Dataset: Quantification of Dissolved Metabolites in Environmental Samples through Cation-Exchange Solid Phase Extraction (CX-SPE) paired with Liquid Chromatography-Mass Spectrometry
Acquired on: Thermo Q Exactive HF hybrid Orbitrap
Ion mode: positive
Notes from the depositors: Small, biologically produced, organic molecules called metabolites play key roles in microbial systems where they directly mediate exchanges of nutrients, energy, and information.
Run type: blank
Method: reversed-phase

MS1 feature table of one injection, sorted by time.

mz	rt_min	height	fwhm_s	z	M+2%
179.082	1.13	7.6e4	6	-	-
353.012	1.13	6.7e4	4	-	-
325.017	1.14	3.1e5	3	-	-
283.990	1.14	1.7e5	3	-	-
318.983	1.14	1.3e5	3	-	-
469.005	1.14	6.8e4	2	-	-
183.988	1.14	6.6e4	4	-	-
222.076	1.14	9.1e4	3	-	-
139.087	1.15	2.5e5	5	-	-
144.102	1.15	1.4e5	4	-	-
143.070	1.15	1.2e5	9	-	-
132.102	1.15	1.9e5	3	-	-
222.149	1.16	2.3e5	7	-	-
208.133	1.16	1.2e5	4	-	-
99.014	1.16	8.0e4	2	-	-
213.277	1.16	7.7e4	6	-	-
169.086	1.17	8.1e4	35	-	-
183.989	1.17	8.1e4	5	-	-
122.097	1.18	4.2e5	4	1	-
136.076	1.18	2.2e5	4	-	-
103.087	1.18	1.5e5	3	-	-
114.964	1.18	7.7e4	128	-	-
180.066	1.19	1.1e5	4	-	-
151.953	1.19	1.6e5	3	-	-
149.955	1.19	1.3e5	3	-	-
110.522	1.19	1.2e5	5	-	-
232.928	1.19	7.6e4	12	-	-
165.112	1.20	2.5e5	3	-	-
97.029	1.21	3.1e5	4	-	-
187.094	1.21	2.5e5	3	-	-
210.170	1.21	1.5e5	3	-	-
213.925	1.21	1.3e5	3	-	-
194.081	1.21	8.6e4	5	-	-
252.046	1.21	8.4e4	22	-	-
182.139	1.21	7.8e4	3	-	-
155.118	1.21	7.1e4	3	-	-
140.071	1.21	1.5e5	3	-	-
119.061	1.21	9.7e4	2	-	-
141.047	1.22	9.3e4	46	-	-
219.054	1.22	7.3e4	2	-	-
166.050	1.22	2.2e5	5	-	-
117.091	1.22	2.1e5	3	-	-
152.128	1.22	1.7e5	2	-	-
199.115	1.24	9.6e4	4	-	-
152.034	1.24	8.1e4	3	-	-
99.014	1.24	7.7e4	6	-	-
183.113	1.25	2.3e5	3	-	-
184.540	1.25	1.5e5	103	-	-
110.522	1.25	9.8e4	4	-	-
230.048	1.26	3.5e5	3	1	-
350.048	1.26	9.0e4	2	-	-
226.053	1.26	8.9e4	167	-	-
131.930	1.26	7.6e4	19	-	-
232.058	1.26	3.1e5	3	1	-
148.039	1.26	2.1e5	6	-	-
144.102	1.26	1.3e5	3	-	-
127.039	1.26	1.1e5	5	-	-
155.070	1.26	7.7e4	7	-	-
188.032	1.27	1.4e5	5	-	-
211.108	1.27	7.8e4	6	-	-
183.989	1.27	6.9e4	7	-	-
180.102	1.27	2.6e5	4	-	-
138.091	1.27	2.4e5	6	-	-
214.125	1.27	1.5e5	3	-	-
119.049	1.27	8.9e4	3	-	-
197.100	1.28	5.2e5	2	1	-
138.055	1.28	1.2e5	5	-	-
99.081	1.28	1.1e5	13	-	-
99.014	1.28	6.8e4	2	-	-
127.087	1.28	7.8e4	4	-	-
203.059	1.29	3.5e5	3	-	-
244.086	1.29	2.5e5	3	-	-
130.086	1.29	1.9e5	4	-	-
221.070	1.29	1.6e5	3	-	-
129.062	1.29	1.1e5	3	-	-
120.057	1.29	1.0e5	2	-	-
212.059	1.29	9.2e4	6	-	-
219.031	1.29	8.2e4	3	-	-
139.050	1.29	1.8e5	3	-	-
155.107	1.29	1.6e5	11	-	-
140.570	1.29	7.7e4	2	-	-
111.081	1.30	2.6e5	4	-	-
107.086	1.30	2.0e5	4	-	-
250.144	1.30	1.8e5	3	-	-
140.034	1.30	1.6e5	3	-	-
206.175	1.30	1.2e5	3	-	-
158.118	1.30	1.2e5	8	-	-
345.033	1.30	7.2e4	3	-	-
245.070	1.30	7.1e4	2	-	-
134.060	1.30	5.0e5	3	1	-
125.096	1.30	4.8e5	3	1	-
110.522	1.30	1.3e5	3	-	-
304.006	1.30	1.2e5	3	-	-
163.075	1.30	7.5e4	8	-	-
106.066	1.31	2.9e5	3	-	-
99.045	1.31	3.1e5	4	-	-
264.159	1.32	1.4e5	3	-	-
139.052	1.32	1.4e5	2	-	-
133.086	1.32	9.9e4	3	-	-
156.040	1.32	7.2e4	9	-	-
277.105	1.32	3.0e5	3	-	-
147.055	1.32	2.1e5	3	-	-
127.047	1.32	1.5e5	5	-	-
201.110	1.32	1.2e5	5	-	-
170.081	1.32	1.0e5	4	-	-
213.277	1.32	8.5e4	8	-	-
209.139	1.32	8.0e4	3	-	-
177.112	1.32	7.9e4	3	-	-
179.128	1.32	7.3e4	5	-	-
217.039	1.33	1.0e5	5	-	-
173.129	1.34	1.7e5	3	-	-
99.014	1.34	9.8e4	4	-	-
316.197	1.34	4.6e5	4	-	-
253.128	1.34	2.4e5	4	-	-
270.155	1.34	2.1e5	4	-	-
208.028	1.34	1.8e5	3	-	-
321.152	1.34	1.0e5	4	-	-
222.514	1.34	8.9e4	13	-	-
231.120	1.34	8.4e4	3	-	-
258.065	1.34	7.4e4	5	-	-
185.012	1.34	7.0e4	2	-	-
125.031	1.34	6.8e4	2	-	-
138.555	1.35	1.7e5	5	-	-
344.228	1.35	1.3e5	4	-	-
110.522	1.35	1.2e5	3	-	-
109.065	1.35	1.1e5	14	-	-
275.110	1.35	1.6e5	4	-	-
160.076	1.35	1.3e5	3	-	-
298.186	1.36	2.7e5	4	1	-
127.076	1.36	2.1e5	5	-	-
244.058	1.36	7.8e4	2	-	-
151.075	1.36	7.6e4	10	-	-
267.134	1.36	3.9e5	2	1	-
222.076	1.36	2.9e5	3	-	-
162.055	1.36	2.5e5	2	-	-
303.142	1.36	2.1e5	4	-	-
332.998	1.36	1.8e5	4	-	-
153.055	1.36	7.9e4	35	-	-
204.065	1.36	7.7e4	3	-	-
326.217	1.36	7.7e4	4	-	-
226.016	1.36	7.5e4	4	-	-
317.200	1.36	7.0e4	4	-	-
239.103	1.36	6.6e4	2	-	-
336.994	1.37	4.8e5	3	1	-
339.032	1.37	4.6e5	3	1	-
116.017	1.37	4.0e5	2	-	-
183.102	1.37	2.9e5	3	-	-
497.036	1.37	2.4e5	3	1	-
298.006	1.37	2.4e5	3	-	-
150.085	1.37	2.1e5	4	-	-
157.086	1.37	2.0e5	4	-	-
316.016	1.37	1.9e5	3	-	-
367.027	1.37	1.8e5	3	-	-
124.076	1.37	1.6e5	3	-	-
252.144	1.37	1.3e5	3	-	-
305.044	1.37	1.2e5	3	-	-
326.001	1.37	1.1e5	3	-	-
279.995	1.37	9.4e4	3	-	-
410.058	1.37	9.2e4	3	-	-
327.039	1.37	7.8e4	3	-	-
344.011	1.37	6.9e4	2	-	-
378.021	1.37	6.7e4	3	-	-
126.092	1.37	4.5e5	5	-	-
166.086	1.37	2.9e5	4	-	-
139.075	1.37	2.0e5	4	-	-
126.039	1.37	1.3e5	5	-	-
312.012	1.37	1.1e5	3	-	-
114.531	1.37	7.5e4	4	-	-
218.048	1.37	7.3e4	2	-	-
493.078	1.37	6.7e4	3	-	-
264.181	1.38	1.1e5	2	-	-
222.113	1.38	1.1e5	7	-	-
173.081	1.38	1.1e5	2	-	-
123.536	1.38	1.0e5	5	-	-
99.014	1.38	6.8e4	2	-	-
184.170	1.38	2.8e5	52	-	-
244.986	1.38	2.2e5	4	-	-
210.044	1.38	1.9e5	5	-	-
135.044	1.38	1.8e5	10	-	-
211.115	1.38	1.7e5	2	-	-
187.028	1.38	9.0e4	5	-	-
178.050	1.38	8.7e4	5	-	-
228.142	1.38	8.5e4	2	-	-
196.060	1.38	8.4e4	5	-	-
133.029	1.38	6.7e4	5	-	-
97.040	1.39	1.2e5	3	-	-
169.047	1.40	1.0e5	3	-	-
173.081	1.41	1.5e5	2	-	-
112.076	1.41	1.5e5	3	-	-
137.060	1.41	9.6e4	13	-	-
254.012	1.41	7.6e4	2	-	-
197.941	1.42	2.7e5	3	-	-
134.036	1.42	1.8e5	3	-	-
226.039	1.42	1.7e5	4	-	-
129.055	1.42	1.4e5	8	-	-
122.528	1.42	8.0e4	5	-	-
230.048	1.43	5.0e5	3	1	-
173.081	1.43	1.3e5	2	-	-
239.175	1.43	2.4e5	3	-	-
155.045	1.44	1.4e5	3	-	-
110.522	1.44	1.2e5	4	-	-
183.989	1.44	7.5e4	7	-	-
160.133	1.44	1.0e5	3	-	-
194.081	1.44	8.4e4	3	-	-
206.118	1.44	8.2e4	4	-	-
222.515	1.45	7.5e4	6	-	-
236.164	1.45	1.5e5	6	-	-
127.075	1.46	1.5e5	1	-	-
136.051	1.46	1.1e5	3	-	-
110.522	1.46	1.4e5	1	-	-
184.097	1.46	8.6e4	4	-	-
142.086	1.47	1.8e5	4	-	-
208.133	1.47	1.2e5	13	-	-
183.149	1.47	2.8e5	3	1	-
125.060	1.47	1.8e5	4	-	-
195.959	1.47	6.6e4	37	-	-
130.065	1.48	1.9e5	5	-	-
264.159	1.48	8.9e4	4	-	-
180.066	1.48	7.1e4	6	-	-
182.154	1.48	6.7e4	11	-	-
127.076	1.49	1.9e5	11	-	-
195.063	1.49	7.2e4	4	-	-
155.070	1.49	1.4e5	4	-	-
154.032	1.49	1.1e5	3	-	-
146.118	1.50	1.0e5	3	-	-
128.107	1.50	2.8e5	4	-	-
110.522	1.50	1.2e5	3	-	-
210.149	1.51	2.4e5	4	1	-
152.071	1.51	1.3e5	5	-	-
99.014	1.52	9.1e4	12	-	-
154.050	1.52	8.3e4	10	-	-
209.139	1.52	7.5e4	3	-	-
197.100	1.53	1.9e5	3	-	-
168.138	1.53	1.5e5	5	-	-
154.086	1.53	1.2e5	5	-	-
214.125	1.53	8.8e4	4	-	-
183.113	1.53	8.0e4	3	-	-
179.128	1.54	1.7e5	3	-	-
224.186	1.54	1.1e5	3	-	-
201.110	1.54	1.1e5	3	-	-
166.080	1.54	6.9e4	6	-	-
170.118	1.54	1.5e5	4	-	-
110.522	1.54	1.2e5	2	-	-
183.149	1.56	2.7e5	3	-	-
147.102	1.56	1.0e5	3	-	-
188.128	1.56	8.0e4	4	-	-
181.084	1.57	8.5e4	3	-	-
185.117	1.57	8.3e4	3	-	-
131.107	1.57	1.3e5	3	-	-
157.086	1.57	1.1e5	6	-	-
117.091	1.57	9.1e4	3	-	-
166.144	1.57	7.3e4	4	-	-
141.091	1.58	4.3e5	3	1	-
113.096	1.58	2.8e5	3	-	-
233.070	1.58	6.6e4	4	-	-
173.129	1.59	1.6e5	2	-	-
110.522	1.59	1.3e5	2	-	-
204.139	1.60	1.1e5	5	-	-
99.014	1.60	1.1e5	5	-	-
185.117	1.60	8.4e4	2	-	-
225.110	1.60	1.9e5	13	-	-
167.107	1.61	2.3e5	16	-	-
248.186	1.61	1.8e5	9	1	-
110.522	1.61	1.2e5	4	-	-
123.056	1.61	6.7e4	5	-	-
138.091	1.62	2.0e5	4	-	-
136.073	1.63	3.3e5	4	-	-
159.149	1.63	1.4e5	4	-	-
96.081	1.64	8.7e4	4	-	-
183.988	1.64	7.2e4	4	-	-
222.511	1.64	9.0e4	12	-	-
130.008	1.65	4.0e5	317	-	-
288.160	1.65	2.5e5	3	1	-
198.149	1.65	1.7e5	3	-	-
161.065	1.65	1.5e5	2	-	-
218.139	1.65	1.3e5	4	-	-
222.149	1.65	8.2e4	8	-	-
321.131	1.65	2.0e5	4	-	-
113.006	1.65	8.7e4	3	-	-
115.076	1.67	4.0e5	4	-	-
314.181	1.67	3.5e5	3	1	-
157.086	1.67	8.0e4	4	-	-
360.223	1.68	1.8e5	5	-	-
342.212	1.68	1.5e5	4	-	-
297.154	1.68	1.2e5	3	-	-
319.136	1.68	7.4e4	4	-	-
363.009	1.68	6.6e4	3	-	-
178.107	1.68	1.8e5	3	-	-
392.059	1.68	1.1e5	6	-	-
200.090	1.68	6.9e4	3	-	-
286.051	1.69	3.5e5	3	-	-
116.071	1.69	2.4e5	4	-	-
110.522	1.69	1.5e5	2	-	-
236.186	1.69	1.4e5	4	-	-
351.032	1.69	1.3e5	5	-	-
183.989	1.69	6.9e4	17	-	-
111.044	1.69	3.0e5	4	-	-
213.110	1.70	1.6e5	4	-	-
191.128	1.70	1.2e5	4	-	-
294.206	1.70	1.1e5	6	-	-
178.123	1.70	1.6e5	5	-	-
190.144	1.71	2.8e5	4	-	-
296.171	1.71	8.5e4	2	-	-
248.051	1.71	6.9e4	115	-	-
112.076	1.72	4.8e5	4	-	-
264.196	1.72	1.4e5	3	-	-
110.522	1.72	1.3e5	6	-	-
111.056	1.73	8.8e4	5	-	-
245.136	1.74	8.3e4	6	-	-
160.133	1.74	6.8e4	4	-	-
114.074	1.75	9.2e4	4	-	-
173.071	1.75	7.4e4	191	-	-
184.133	1.75	3.6e5	3	1	-
170.118	1.75	1.5e5	4	-	-
142.123	1.75	9.4e4	4	-	-
210.110	1.75	8.0e4	3	-	-
157.086	1.75	7.7e4	6	-	-
188.128	1.76	8.9e4	3	-	-
143.070	1.76	8.2e4	4	-	-
176.071	1.76	7.5e4	3	-	-
238.201	1.76	4.2e5	6	1	-
125.060	1.76	2.3e5	4	-	-
238.180	1.76	6.7e4	3	-	-
193.144	1.77	3.6e5	6	1	-
210.170	1.77	8.4e4	6	-	-
166.086	1.78	1.2e5	8	-	-
141.102	1.78	7.8e4	3	-	-
113.060	1.79	2.8e5	8	-	-
197.129	1.79	1.7e5	3	-	-
236.165	1.79	7.9e4	8	-	-
206.154	1.80	8.3e4	5	-	-
172.133	1.80	7.0e4	8	-	-
130.159	1.81	2.1e5	5	-	-
117.103	1.82	1.7e5	5	-	-
99.014	1.82	9.5e4	14	-	-
121.029	1.82	7.6e4	2	-	-
169.086	1.82	6.9e4	18	-	-
111.081	1.83	4.3e5	4	-	-
151.073	1.83	1.0e5	3	-	-
144.081	1.83	1.8e5	5	-	-
111.117	1.84	6.9e4	3	-	-
97.065	1.85	2.1e5	6	-	-
153.091	1.86	2.4e5	5	-	-
110.522	1.86	1.3e5	4	-	-
248.128	1.86	9.0e4	4	-	-
163.039	1.87	1.2e5	6	-	-
214.253	1.87	7.3e4	11	-	-
157.086	1.87	6.7e4	3	-	-
112.076	1.87	4.5e5	4	1	-
246.170	1.87	1.7e5	3	-	-
259.075	1.87	6.7e4	3	-	-
165.091	1.88	8.3e4	10	-	-
195.113	1.88	7.2e4	3	-	-
222.510	1.88	7.2e4	10	-	-
218.138	1.88	7.1e4	3	-	-
183.102	1.89	2.5e5	7	-	-
116.107	1.91	4.1e5	4	-	-
167.068	1.91	1.7e5	4	-	-
110.522	1.91	1.4e5	4	-	-
127.076	1.92	2.0e5	6	-	-
171.102	1.92	1.6e5	6	-	-
351.032	1.92	7.4e4	5	-	-
141.110	1.92	1.3e5	7	-	-
210.113	1.92	1.1e5	7	-	-
171.102	1.93	1.6e5	4	-	-
157.086	1.93	8.5e4	9	-	-
283.006	1.93	8.0e4	4	-	-
148.522	1.94	2.6e5	4	-	-
160.030	1.94	2.5e5	3	2	-
99.081	1.95	1.2e5	7	-	-
131.118	1.95	1.2e5	4	-	-
99.014	1.96	8.6e4	5	-	-
127.075	1.96	2.0e5	1	-	-
211.133	1.98	7.6e4	4	-	-
227.175	1.98	2.4e5	4	-	-
127.076	1.99	2.1e5	3	-	-
203.139	1.99	1.6e5	4	-	-
171.065	1.99	8.5e4	4	-	-
102.533	2.00	7.0e4	5	-	-
214.253	2.01	8.7e4	5	-	-
151.091	2.01	3.5e5	1	-	-
213.924	2.01	1.2e5	5	-	-
230.085	2.02	2.5e5	4	-	-
191.084	2.02	2.5e5	1	-	-
204.139	2.02	1.2e5	4	-	-
178.050	2.02	1.0e5	5	-	-
246.008	2.02	9.9e4	6	-	-
182.154	2.02	8.0e4	7	-	-
190.098	2.03	2.0e5	3	-	-
167.034	2.03	1.5e5	6	-	-
153.026	2.03	1.1e5	6	-	-
164.534	2.03	8.0e4	5	-	-
155.529	2.03	7.1e4	7	-	-
154.060	2.03	1.4e5	3	-	-
145.055	2.03	7.8e4	3	-	-
191.084	2.04	4.0e5	2	1	-
190.078	2.04	2.4e5	3	-	-
170.105	2.04	1.5e5	3	-	-
152.095	2.04	1.2e5	4	-	-
153.557	2.04	8.9e4	3	-	-
